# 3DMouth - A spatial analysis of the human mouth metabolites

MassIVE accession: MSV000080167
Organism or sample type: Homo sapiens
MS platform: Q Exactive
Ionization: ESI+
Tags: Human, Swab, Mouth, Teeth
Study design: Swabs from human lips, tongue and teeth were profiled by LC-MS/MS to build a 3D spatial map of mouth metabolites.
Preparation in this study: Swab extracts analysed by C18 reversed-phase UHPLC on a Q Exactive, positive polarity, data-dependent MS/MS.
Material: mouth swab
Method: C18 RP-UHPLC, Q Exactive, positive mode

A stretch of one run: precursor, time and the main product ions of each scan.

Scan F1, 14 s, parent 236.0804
236.080;26.81, 231.933;16.44, 219.933;11.79, 214.926;9.09, 214.089;6.26, 213.922;100.00, 203.941;18.98, 201.926;27.47, 185.930;6.16, 183.912;20.86, 173.083;6.13, 169.933;13.65, 163.028;9.11, 155.072;20.29

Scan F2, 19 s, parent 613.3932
290.215;15.06, 289.212;100.00, 159.121;6.39, 158.117;85.84, 114.092;27.47

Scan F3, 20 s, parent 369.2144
369.215;18.51, 290.215;4.40, 289.212;27.61, 245.186;29.61, 240.117;26.51, 239.123;12.62, 238.120;100.00, 202.144;24.69, 194.094;11.03, 177.132;6.40, 176.128;79.25, 158.117;34.28, 132.102;3.12, 114.092;25.07

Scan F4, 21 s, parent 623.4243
290.215;17.63, 289.212;100.00, 159.121;6.26, 158.117;65.62, 114.092;19.20

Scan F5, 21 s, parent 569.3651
290.215;15.04, 289.212;100.00, 246.189;3.41, 245.186;22.51, 159.121;6.47, 158.118;86.43, 115.095;5.55, 114.092;99.12

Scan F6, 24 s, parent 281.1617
246.189;13.44, 245.186;100.00, 158.117;14.55, 115.095;3.76, 114.092;56.45

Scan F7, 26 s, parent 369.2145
369.214;17.92, 290.220;4.94, 289.212;31.42, 245.186;46.17, 240.117;28.59, 239.124;10.83, 238.120;100.00, 202.144;25.59, 194.094;9.69, 177.134;6.34, 176.128;83.54, 158.117;41.97, 153.107;6.80, 114.092;34.81

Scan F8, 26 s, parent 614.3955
357.077;3.74, 356.084;3.90, 290.215;26.00, 289.212;100.00, 289.167;3.16, 232.050;3.55, 231.043;9.11, 177.033;4.67, 159.121;10.34, 158.117;80.03, 130.052;3.04, 115.096;3.17, 114.092;27.47

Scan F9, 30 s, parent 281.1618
246.189;13.82, 245.186;100.00, 219.076;5.37, 193.097;4.41, 158.117;13.68, 115.095;8.43, 114.092;83.25

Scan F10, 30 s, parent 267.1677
267.168;100.00, 244.890;2.36, 193.099;2.50, 158.120;2.68, 154.123;4.53, 138.093;3.28, 137.067;2.58, 137.046;7.53, 136.062;63.57, 114.092;9.72, 103.076;3.47, 87.045;3.34

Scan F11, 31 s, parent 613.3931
290.215;15.59, 289.212;100.00, 289.182;4.75, 289.166;3.20, 159.123;7.81, 158.118;77.98, 114.092;25.15

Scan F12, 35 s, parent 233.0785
233.082;67.33, 221.095;11.82, 173.081;16.87, 171.068;10.72, 158.118;28.17, 155.070;7.50, 130.086;45.61, 128.071;10.33, 115.096;7.74, 114.092;100.00, 113.084;10.76, 102.092;53.81, 100.076;10.68, 85.029;26.32
